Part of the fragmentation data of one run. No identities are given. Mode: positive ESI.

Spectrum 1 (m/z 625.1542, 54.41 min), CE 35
177.0101 383
178.0650 143
287.1040 999
288.1443 874
289.1296 85
329.1451 360
330.2163 531
331.1367 76
339.1010 949
340.0875 886
341.0683 95
395.1801 77
396.2682 157
450.4543 137
583.4671 100
590.3798 89
608.1598 625
609.2297 297

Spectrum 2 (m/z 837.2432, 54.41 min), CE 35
258.0185 47
286.1133 102
301.1324 862
302.1491 162
463.0786 84
549.1523 999
550.1440 204
589.2928 87

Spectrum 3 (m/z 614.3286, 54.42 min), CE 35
271.0979 111
441.1696 291
449.1992 103
470.2700 109
539.3810 112
541.8741 145
551.2579 116
560.0249 108
561.4053 152
569.2856 412
570.1773 464
573.1251 131
578.5942 109
581.4561 106
582.7141 210
595.4191 777
596.3896 999
597.4459 197

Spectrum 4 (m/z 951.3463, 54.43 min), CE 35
271.0215 288
433.1222 94
519.1951 999
520.1838 119
624.0877 42
625.4318 50
641.5464 123
685.4250 129
702.5739 120
770.5826 91
771.5826 49
803.5004 44
864.3866 48
886.6517 42
915.4300 174
932.5717 379
933.3254 936

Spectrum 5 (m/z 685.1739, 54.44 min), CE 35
271.1017 999
433.2147 136
652.2834 90
666.3933 71

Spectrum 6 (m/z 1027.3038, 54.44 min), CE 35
519.1909 126
551.3331 44
581.3157 77
599.4310 132
847.2383 999
848.3790 67
865.3234 173
1009.1604 118

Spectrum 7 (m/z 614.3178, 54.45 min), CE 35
271.0130 135
366.3492 127
434.0341 199
441.3835 220
445.4294 173
460.1353 138
476.3640 125
567.9348 207
569.3842 692
570.4182 520
573.0632 198
577.9617 209
581.4521 190
586.6464 222
591.4991 214
595.3676 706
596.3095 999
597.3792 220

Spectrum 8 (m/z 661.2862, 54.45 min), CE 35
451.3693 83
484.3168 86
516.0818 238
533.0189 140
538.2293 999
539.4648 94
586.4382 101
587.4326 166
589.2758 122
598.3265 85
600.3622 184
612.4306 296
617.3514 93
629.1223 333
630.4406 441
643.5670 119
644.4028 493
645.3103 162

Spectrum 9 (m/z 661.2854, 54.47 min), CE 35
508.2393 116
522.2054 96
538.0495 118
539.2648 313
547.4767 140
568.3104 102
589.3383 166
595.9763 115
600.8356 79
606.1840 103
611.0358 89
629.3072 133
630.2943 567
636.2624 131
643.4073 244
644.5128 999
646.1509 214
647.6406 232

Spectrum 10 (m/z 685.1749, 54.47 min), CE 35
271.0930 999
433.1972 132
523.2087 45
652.4264 52
666.0805 80
667.4398 66

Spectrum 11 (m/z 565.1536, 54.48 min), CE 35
271.0729 999
403.2310 44
433.0664 488
547.3276 43

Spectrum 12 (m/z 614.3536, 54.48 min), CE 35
385.4062 144
408.1601 128
434.3813 121
441.4677 154
467.2072 267
512.4669 129
524.6788 129
527.4494 198
561.9619 129
569.5027 595
570.4907 562
578.4431 147
581.4321 296
595.4177 965
596.2756 999
597.1891 152
604.4145 164
606.4752 111

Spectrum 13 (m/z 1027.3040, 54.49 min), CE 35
519.0276 114
551.4337 82
581.2745 112
599.3441 110
847.1855 999
848.3776 117
865.1511 164
1009.2197 146

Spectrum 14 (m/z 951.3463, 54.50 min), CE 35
271.1172 235
379.2794 53
415.1672 66
433.0102 68
519.1785 969
520.2090 97
685.1351 91
789.5524 63
908.1259 65
933.2593 999
934.2746 151

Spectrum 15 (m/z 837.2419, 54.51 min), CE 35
258.0681 48
286.1447 97
287.1541 49
301.1156 799
302.1667 537
303.1181 87
463.2158 78
464.1791 84
549.1707 502
550.1569 999
551.2580 200
590.2639 83
820.2941 66

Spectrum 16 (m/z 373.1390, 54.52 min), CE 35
166.0797 111
220.0122 112
341.1065 999
345.2323 69
355.1568 575

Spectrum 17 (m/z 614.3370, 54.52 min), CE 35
289.2439 145
365.3494 113
413.2314 127
434.7803 141
449.3529 82
453.4006 82
470.0568 88
524.3275 144
531.0004 108
543.6091 85
564.3719 170
569.4067 437
570.5336 385
581.4870 326
595.4716 999
596.3325 782
597.3427 151
598.1533 124

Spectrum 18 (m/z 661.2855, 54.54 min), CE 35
301.0995 42
421.5019 50
490.2656 42
506.1939 107
520.2968 61
538.1546 999
538.9921 49
581.4685 43
603.4840 50
611.2720 251
617.3831 203
628.3351 42
629.2866 355
631.5667 50
643.2972 677

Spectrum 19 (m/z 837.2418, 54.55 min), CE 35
258.1124 71
286.1091 106
287.1943 80
301.1018 999
302.1258 659
303.1703 62
463.2197 99
464.1116 95
506.1439 51
549.2911 737
550.1625 968
551.1901 156
590.3386 100
752.2578 49
820.2645 66

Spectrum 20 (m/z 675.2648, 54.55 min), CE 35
642.6863 44
643.4086 999
657.5079 130

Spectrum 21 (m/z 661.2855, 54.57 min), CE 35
365.1360 56
384.2189 67
435.9035 53
455.2053 87
464.2210 77
504.1354 58
506.2083 128
517.4023 74
538.2988 999
611.2945 212
615.4942 77
616.3394 65
617.3317 145
624.0534 98
629.3369 525
642.3784 180
643.4068 987
644.8513 50

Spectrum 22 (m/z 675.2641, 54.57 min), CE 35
643.2757 999
657.4039 84

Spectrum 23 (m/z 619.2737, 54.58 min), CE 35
211.1668 79
228.0972 229
242.1434 163
243.1436 92
255.1208 125
256.0911 103
258.1422 198
273.1572 662
299.2797 276
303.1674 108
308.1431 171
315.1633 382
317.1601 482
454.3373 82
557.3302 72
583.4796 282
600.5655 192
601.3288 999

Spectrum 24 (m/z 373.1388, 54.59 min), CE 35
166.0449 87
220.0416 88
341.1365 999
345.2505 60
355.0451 532

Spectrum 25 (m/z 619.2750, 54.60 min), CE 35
196.1172 64
228.1783 200
242.2585 156
243.1671 69
255.1369 110
256.1857 92
258.1422 176
273.1987 622
281.2131 85
283.1712 81
299.2119 203
303.1595 102
308.1295 141
315.2653 283
317.1304 411
583.3873 352
600.4661 151
601.3613 999

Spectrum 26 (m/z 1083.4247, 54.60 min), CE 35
306.1329 341
337.1938 298
610.2902 541
667.3327 427
757.9048 507
772.3767 356
791.9827 827
812.0641 554
834.7018 355
901.7834 748
907.3395 397
921.5598 678
935.7048 582
1003.4480 999
1015.2792 865
1039.3208 999
1050.1313 469
1051.5333 888

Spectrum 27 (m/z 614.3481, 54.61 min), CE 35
375.1945 252
433.2875 277
434.4475 250
441.4875 344
442.2319 341
467.3068 591
551.5730 256
564.5172 272
567.3239 271
569.4437 994
571.2834 313
577.8664 291
581.5366 552
582.4897 508
595.3608 703
596.3693 999
597.4282 409
599.1829 243

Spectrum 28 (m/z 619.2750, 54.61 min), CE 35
196.0583 82
211.1652 103
226.2015 68
228.1219 205
242.1733 128
243.2315 95
255.1206 107
256.1407 116
258.2387 224
273.1509 795
274.2351 95
299.2779 241
315.1772 336
317.1015 527
583.3313 263
584.3494 162
601.3143 999
602.4225 386

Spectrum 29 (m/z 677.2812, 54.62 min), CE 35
271.0932 149
275.2928 76
287.1852 77
462.4753 61
495.1507 94
512.1599 93
556.9402 59
582.3720 66
615.2516 66
616.4330 66
617.2025 79
627.2682 201
632.2385 99
633.2614 83
641.3299 113
644.2616 897
645.4143 999
659.3088 770

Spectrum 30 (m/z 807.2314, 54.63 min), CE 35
271.1218 999
433.1087 59
519.1810 933
559.3503 106
789.4003 57

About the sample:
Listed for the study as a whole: Petroselinum crispum, blank sample
Mass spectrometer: LTQ-FT (Thermo Fisher Scientific)
Sample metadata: organism: Petroselinum crispum; cultivar: Paramount; treatment: cultivation shelf grown
Study: LC-MS analysis of parsley
Repository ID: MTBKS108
